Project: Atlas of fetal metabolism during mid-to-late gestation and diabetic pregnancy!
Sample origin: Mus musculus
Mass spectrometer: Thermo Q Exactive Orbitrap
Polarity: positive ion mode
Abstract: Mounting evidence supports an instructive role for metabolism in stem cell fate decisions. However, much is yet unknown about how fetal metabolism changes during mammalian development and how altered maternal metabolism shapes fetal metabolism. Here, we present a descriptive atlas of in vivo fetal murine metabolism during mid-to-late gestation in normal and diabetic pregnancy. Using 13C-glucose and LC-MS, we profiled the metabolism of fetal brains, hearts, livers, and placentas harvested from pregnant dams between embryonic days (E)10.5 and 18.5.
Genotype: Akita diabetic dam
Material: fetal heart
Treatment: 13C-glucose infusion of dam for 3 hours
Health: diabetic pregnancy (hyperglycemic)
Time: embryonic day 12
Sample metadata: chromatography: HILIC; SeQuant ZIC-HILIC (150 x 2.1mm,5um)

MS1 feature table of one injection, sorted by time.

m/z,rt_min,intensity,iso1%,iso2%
665.0017,9.41,7.0e3,-,-
261.0372,9.46,2.8e5,21,14
273.0371,9.46,1.4e5,26,22
256.9280,9.46,6.7e4,-,-
313.0296,9.46,6.4e4,-,-
267.0571,9.46,6.4e4,-,-
308.0744,9.46,5.9e4,30,-
219.0056,9.46,5.5e4,-,-
358.8762,9.46,5.4e4,-,-
237.0161,9.46,3.7e4,-,-
276.0472,9.46,3.6e4,-,-
338.9019,9.46,3.5e4,-,-
184.0356,9.46,3.2e4,-,-
332.0539,9.46,2.7e4,-,-
277.0507,9.46,2.5e4,-,-
436.8662,9.46,2.4e4,-,-
314.0329,9.46,2.4e4,-,-
290.0637,9.46,2.0e4,-,-
286.0292,9.46,2.0e4,-,-
273.9545,9.46,1.8e4,-,-
706.0842,9.46,1.8e4,-,-
222.0155,9.46,1.8e4,-,-
315.0363,9.46,1.8e4,-,-
220.0087,9.46,1.7e4,-,-
357.9340,9.46,1.7e4,-,-
209.9931,9.46,1.6e4,-,-
221.0122,9.46,1.5e4,-,-
706.3703,9.46,1.5e4,-,-
311.0839,9.46,1.5e4,-,-
255.0267,9.46,1.3e4,-,-
570.7952,9.46,1.2e4,-,-
452.8428,9.46,1.1e4,-,-
291.0477,9.52,5.8e4,20,-
240.9252,9.52,5.3e4,-,-
278.9099,9.52,5.3e4,-,-
408.1074,9.52,4.1e4,-,-
373.9115,9.52,2.5e4,-,-
303.0477,9.52,2.4e4,-,-
198.9437,9.52,1.9e4,-,-
478.8351,9.52,1.6e4,-,-
380.8582,9.52,1.3e4,-,-
404.1125,9.52,1.3e4,-,-
380.1122,9.52,1.1e4,-,-
158.9222,9.52,1.0e4,-,-
340.1821,9.52,9.8e3,-,-
411.1159,9.52,8.9e3,-,-
191.0665,9.58,1.2e5,10,-
337.1719,9.58,7.8e4,27,20
353.1195,9.58,5.0e4,-,-
589.0448,9.58,4.1e4,-,-
665.0401,9.58,3.7e4,-,-
343.1923,9.58,3.0e4,-,-
617.6980,9.58,1.4e4,-,-
355.1260,9.58,9.2e3,-,-
405.0097,9.63,1.9e5,15,-
291.1302,9.63,1.4e5,23,10
590.1096,9.63,9.0e4,17,-
587.0995,9.63,8.5e4,44,-
226.0561,9.63,5.9e4,-,-
212.0110,9.63,4.8e4,-,-
117.1027,9.63,3.7e4,-,-
823.9038,9.63,3.3e4,-,-
589.1065,9.63,3.1e4,-,-
502.9868,9.63,2.9e4,-,-
428.0794,9.63,2.4e4,-,-
354.1227,9.63,2.1e4,-,-
839.8817,9.63,2.1e4,-,-
359.1394,9.63,2.0e4,-,-
186.0165,9.63,1.6e4,-,-
706.2271,9.63,1.4e4,-,-
205.1186,9.63,1.4e4,-,-
296.0120,9.63,1.1e4,-,-
175.1444,9.69,2.2e5,8,-
422.0364,9.69,2.1e5,15,9
529.9863,9.69,2.0e5,12,-
605.9805,9.69,1.3e5,14,-
725.9265,9.69,1.2e5,28,20
212.0870,9.69,9.8e4,-,-
273.1481,9.69,5.2e4,-,-
228.1234,9.69,3.1e4,-,-
747.9087,9.69,3.0e4,-,-
741.9044,9.69,3.0e4,-,-
116.1075,9.69,2.8e4,-,-
212.1148,9.69,2.8e4,-,-
507.8807,9.69,2.8e4,-,-
545.9588,9.69,2.6e4,-,-
366.0969,9.69,2.6e4,-,-
649.0236,9.69,2.4e4,-,-
912.0060,9.69,2.0e4,-,-
206.1525,9.69,1.7e4,-,-
235.1693,9.69,1.3e4,-,-
425.0464,9.69,1.3e4,-,-
300.1920,9.69,1.1e4,-,-
139.0505,9.69,9.2e3,-,-
614.1816,9.69,8.2e3,-,-
254.0874,9.69,8.0e3,-,-
354.2853,9.69,7.7e3,-,-
525.0303,9.74,3.1e5,13,7
139.0181,9.74,1.9e5,5,-
627.9488,9.74,1.7e5,29,16
546.9996,9.74,1.0e5,25,17
212.1059,9.74,8.8e4,-,-
136.0619,9.74,8.0e4,-,-
586.9771,9.74,7.6e4,19,-
97.9920,9.74,5.9e4,-,-
180.0447,9.74,5.3e4,-,-
348.0705,9.74,4.6e4,-,-
513.0205,9.74,4.4e4,-,-
643.9279,9.74,3.8e4,-,-
567.9702,9.74,3.5e4,-,-
719.0915,9.74,3.2e4,-,-
212.0527,9.74,2.9e4,-,-
647.9366,9.74,2.6e4,-,-
589.0103,9.74,2.0e4,-,-
311.2002,9.74,2.0e4,-,-
246.1338,9.74,1.6e4,-,-
136.0567,9.74,1.4e4,-,-
126.9994,9.74,1.4e4,-,-
282.2217,9.74,1.3e4,-,-
160.1335,9.74,1.1e4,-,-
669.9181,9.74,9.4e3,-,-
113.1079,9.74,8.3e3,-,-
189.1488,9.74,6.5e3,-,-
364.0655,9.79,1.5e5,13,7
319.1138,9.79,1.4e5,-,-
427.0956,9.79,1.3e5,14,-
212.0848,9.79,1.2e5,-,-
212.1307,9.79,1.0e5,-,-
212.1778,9.79,8.5e4,-,-
242.6421,9.79,5.4e4,26,-
215.0944,9.79,5.3e4,-,-
538.0842,9.79,5.0e4,-,-
551.9523,9.79,4.3e4,-,-
508.1338,9.79,2.5e4,-,-
710.3654,9.79,1.8e4,-,-
191.1109,9.79,1.3e4,-,-
83.0863,9.79,1.3e4,-,-
150.1127,9.79,1.2e4,-,-
196.0809,9.79,1.2e4,-,-
221.1495,9.79,1.2e4,-,-
386.0476,9.79,1.0e4,-,-
394.1903,9.79,1.0e4,-,-
618.1823,9.79,1.0e4,-,-
763.8836,9.79,9.7e3,-,-
158.0967,9.79,9.4e3,-,-
421.3224,9.79,8.0e3,-,-
284.2951,9.79,7.0e3,-,-
177.0509,9.85,2.8e5,-,-
178.0542,9.85,1.2e5,-,-
134.0451,9.85,1.0e5,-,-
262.0508,9.85,5.8e4,-,-
179.0577,9.85,5.1e4,-,-
222.1087,9.85,3.2e4,-,-
649.9327,9.85,3.0e4,-,-
183.0403,9.85,2.9e4,-,-
135.0484,9.85,2.9e4,-,-
134.1179,9.85,2.5e4,-,-
321.0584,9.85,2.0e4,-,-
280.1142,9.85,1.9e4,-,-
136.0517,9.85,1.6e4,-,-
141.0912,9.85,1.5e4,-,-
567.9315,9.85,1.5e4,-,-
180.0609,9.85,1.4e4,-,-
214.9713,9.85,1.1e4,-,-
332.1856,9.85,9.4e3,-,-
589.9517,9.85,8.4e3,-,-
384.2212,9.85,8.0e3,-,-
198.1239,9.85,7.9e3,-,-
146.1178,9.85,6.8e3,-,-
184.1336,9.85,6.7e3,-,-
225.0161,9.90,2.0e5,19,12
284.0838,9.90,1.4e5,-,-
281.0738,9.90,1.1e5,23,18
744.0836,9.90,1.0e5,29,-
768.0335,9.90,8.3e4,28,19
267.0572,9.90,7.7e4,-,-
264.0473,9.90,6.1e4,-,-
231.0363,9.90,4.0e4,-,-
790.0136,9.90,3.5e4,-,-
709.9357,9.90,2.9e4,-,-
247.0940,9.90,2.7e4,-,-
127.0393,9.90,2.4e4,-,-
246.0368,9.90,2.4e4,-,-
364.1003,9.90,2.4e4,-,-
472.1256,9.90,2.3e4,-,-
372.5453,9.90,2.1e4,-,-
98.9848,9.90,1.6e4,-,-
771.0436,9.90,1.5e4,-,-
621.1947,9.90,1.5e4,-,-
306.0944,9.90,1.5e4,-,-
199.0326,9.90,1.4e4,-,-
215.1029,9.90,1.2e4,-,-
117.0703,9.90,1.2e4,-,-
166.0866,9.90,9.4e3,-,-
203.1408,9.90,9.2e3,-,-
166.0978,9.90,9.1e3,-,-
220.1824,9.90,8.5e3,-,-
218.1390,9.90,8.5e3,-,-
283.0191,9.95,2.1e5,19,14
243.0743,9.95,1.5e5,6,-
243.0267,9.95,1.5e5,19,16
212.0604,9.95,9.9e4,-,-
375.1148,9.95,8.8e4,17,-
212.1267,9.95,8.2e4,-,-
289.0392,9.95,4.7e4,-,-
249.0468,9.95,3.4e4,-,-
286.0292,9.95,3.3e4,-,-
207.0059,9.95,3.1e4,-,-
521.0671,9.95,3.1e4,-,-
710.0790,9.95,3.0e4,-,-
228.0263,9.95,2.9e4,-,-
204.1478,9.95,2.7e4,-,-
621.3192,9.95,2.6e4,-,-
298.9933,9.95,2.2e4,-,-
621.4450,9.95,1.9e4,-,-
527.0872,9.95,1.9e4,-,-
139.1232,9.95,1.7e4,-,-
145.0974,9.95,1.1e4,-,-
266.0539,9.95,1.0e4,-,-
128.1073,9.95,9.3e3,-,-
238.1802,9.95,8.9e3,-,-
189.1232,9.95,8.2e3,-,-
157.0862,9.95,7.4e3,-,-
304.1617,10.01,9.3e4,-,-
350.1559,10.01,8.9e4,17,-
276.1556,10.01,7.8e4,-,-
408.1616,10.01,6.3e4,-,-
147.1130,10.01,5.8e4,-,-
277.1032,10.01,5.7e4,-,-
290.1460,10.01,3.9e4,-,-
211.0355,10.01,3.3e4,-,-
301.1525,10.01,3.1e4,-,-
351.0689,10.01,2.6e4,-,-
333.0594,10.01,2.3e4,-,-
710.2220,10.01,1.8e4,-,-
402.9778,10.01,1.6e4,-,-
494.1070,10.01,1.3e4,-,-
173.1288,10.01,8.2e3,-,-
122.0604,10.01,8.0e3,-,-
327.0800,10.06,7.9e4,-,-
187.0006,10.06,4.4e4,-,-
343.0540,10.06,2.4e4,-,-
328.9953,10.06,2.1e4,-,-
210.0399,10.06,1.7e4,-,-
262.1394,10.06,1.6e4,-,-
404.0257,10.12,5.3e4,-,-
204.0273,10.12,2.4e4,-,-
265.0564,10.12,2.1e4,-,-
208.9827,10.12,2.0e4,-,-
190.0105,10.12,1.4e4,-,-
291.0825,10.17,1.8e5,9,-
142.9483,10.17,1.4e5,-,-
290.0985,10.17,8.9e4,11,-
240.9252,10.17,4.9e4,-,-
336.1402,10.17,3.9e4,-,-
308.1088,10.17,2.8e4,-,-
300.9837,10.17,2.6e4,-,-
164.9303,10.17,2.4e4,-,-
394.1459,10.17,2.3e4,-,-
297.9168,10.17,2.0e4,-,-
300.8918,10.17,1.6e4,-,-
278.9100,10.17,1.3e4,-,-
357.9340,10.17,1.2e4,-,-
426.0076,10.17,1.2e4,-,-
373.9117,10.17,1.1e4,-,-
275.9347,10.17,1.1e4,-,-
645.1317,10.17,1.1e4,-,-
380.8582,10.17,1.1e4,-,-
338.9020,10.17,1.0e4,-,-
414.8845,10.17,9.7e3,-,-
313.0644,10.23,6.7e4,-,-
192.0506,10.23,6.5e4,-,-
203.0070,10.23,6.3e4,-,-
218.9844,10.23,6.0e4,-,-
746.0991,10.23,4.8e4,25,-
217.9503,10.23,3.7e4,-,-
260.0110,10.23,2.7e4,-,-
332.0540,10.23,2.6e4,-,-
262.9072,10.23,2.4e4,-,-
316.9612,10.23,2.1e4,-,-
158.9222,10.23,2.1e4,-,-
220.9254,10.23,1.9e4,-,-
201.9731,10.23,1.6e4,-,-
329.0382,10.23,1.6e4,-,-
242.9996,10.23,1.3e4,-,-
177.9578,10.23,1.3e4,-,-
221.0176,10.23,1.2e4,-,-
244.0341,10.23,1.1e4,-,-
128.9538,10.23,1.1e4,-,-
122.0067,10.23,1.1e4,-,-
410.0317,10.23,1.1e4,-,-
354.0360,10.23,1.0e4,-,-
223.9546,10.23,9.8e3,-,-
205.0046,10.23,9.6e3,-,-
379.9161,10.23,9.2e3,-,-
256.8993,10.23,6.2e3,-,-
340.0810,10.29,9.2e4,-,-
212.1779,10.29,5.9e4,-,-
395.0869,10.29,1.5e4,-,-
667.1701,10.29,1.4e4,-,-
261.1214,10.29,1.2e4,-,-
164.1285,10.34,6.7e4,-,-
238.0382,10.34,6.4e4,-,-
333.1691,10.34,2.7e4,-,-
212.0753,10.34,2.5e4,-,-
215.1641,10.34,1.1e4,-,-
236.1130,10.34,8.6e3,-,-
192.1598,10.34,8.5e3,-,-
202.1076,10.34,7.0e3,-,-
187.1080,10.34,6.3e3,-,-
590.0901,10.41,9.4e4,21,-
651.1107,10.41,9.1e4,29,-
250.0512,10.41,8.3e4,-,-
212.0116,10.41,6.9e4,-,-
657.1244,10.41,5.7e4,30,-
382.2009,10.41,4.9e4,-,-
749.0817,10.41,4.9e4,28,-
824.2481,10.41,4.6e4,-,-
212.1749,10.41,4.5e4,-,-
146.1655,10.41,3.0e4,-,-
355.0193,10.41,3.0e4,-,-
176.0921,10.41,2.1e4,-,-
399.1447,10.41,2.1e4,-,-
170.1178,10.41,1.8e4,-,-
212.1213,10.41,1.6e4,-,-
254.1614,10.41,1.5e4,-,-
228.2325,10.41,1.5e4,-,-
709.7920,10.41,1.5e4,-,-
333.0866,10.41,1.4e4,-,-
537.0993,10.41,1.4e4,-,-
173.0924,10.41,1.4e4,-,-
673.0906,10.41,1.2e4,-,-
342.1704,10.41,1.1e4,-,-
253.1802,10.41,9.7e3,-,-
173.1173,10.41,9.4e3,-,-
104.0430,10.41,8.5e3,-,-
183.1020,10.41,8.3e3,-,-
297.1601,10.41,7.0e3,-,-
330.2028,10.41,6.6e3,-,-
103.0872,10.41,6.3e3,-,-
170.1291,10.41,6.1e3,-,-
612.1284,10.46,1.5e5,-,-
308.0819,10.46,1.3e5,22,-
315.1586,10.46,1.2e5,11,-
276.1960,10.46,1.0e5,-,-
277.1033,10.46,6.9e4,-,-
669.0798,10.46,6.7e4,43,46
195.0256,10.46,3.4e4,-,-
298.1876,10.46,3.3e4,-,-
330.1702,10.46,2.8e4,-,-
755.0949,10.46,2.3e4,-,-
134.9667,10.46,2.3e4,-,-
484.1173,10.46,1.9e4,-,-
969.2245,10.46,1.9e4,-,-
211.0033,10.46,1.8e4,-,-
439.2116,10.46,1.5e4,-,-
423.1833,10.46,1.4e4,-,-
186.1240,10.46,1.3e4,-,-
467.9976,10.46,1.3e4,-,-
158.1654,10.46,1.1e4,-,-
217.1799,10.46,1.0e4,-,-
169.1338,10.46,9.6e3,-,-
217.0071,10.46,9.4e3,-,-
257.1690,10.46,9.3e3,-,-
196.1182,10.46,8.3e3,-,-
376.3424,10.46,8.0e3,-,-
281.2670,10.46,7.6e3,-,-
185.1176,10.46,7.3e3,-,-
296.2584,10.46,6.9e3,-,-
286.2016,10.46,6.7e3,-,-
191.1645,10.46,6.7e3,-,-
188.0922,10.46,6.6e3,-,-
172.1698,10.46,6.4e3,-,-
150.0764,10.46,6.4e3,-,-
298.2744,10.46,5.9e3,-,-
733.1092,10.51,1.6e5,27,15
212.0148,10.51,5.9e4,-,-
168.9900,10.51,4.1e4,-,-
775.2132,10.51,3.6e4,47,-
212.0537,10.51,3.1e4,-,-
556.1387,10.51,2.3e4,-,-
186.0165,10.51,2.1e4,-,-
172.0000,10.51,1.5e4,-,-
342.2024,10.51,1.4e4,-,-
212.0743,10.51,1.4e4,-,-
186.1127,10.51,9.4e3,-,-
201.1127,10.51,9.3e3,-,-
288.2535,10.51,7.8e3,-,-
167.1069,10.51,6.5e3,-,-
263.0876,10.56,1.0e5,14,-
388.1100,10.56,7.9e4,34,-
248.0767,10.56,6.6e4,-,-
831.0773,10.56,5.5e4,35,-
79.0136,10.56,2.4e4,-,-
190.9720,10.56,1.5e4,-,-
853.0615,10.56,1.4e4,-,-
268.9926,10.56,8.6e3,-,-
212.1260,10.62,7.7e4,-,-
249.0720,10.62,3.3e4,-,-
212.1388,10.62,3.1e4,-,-
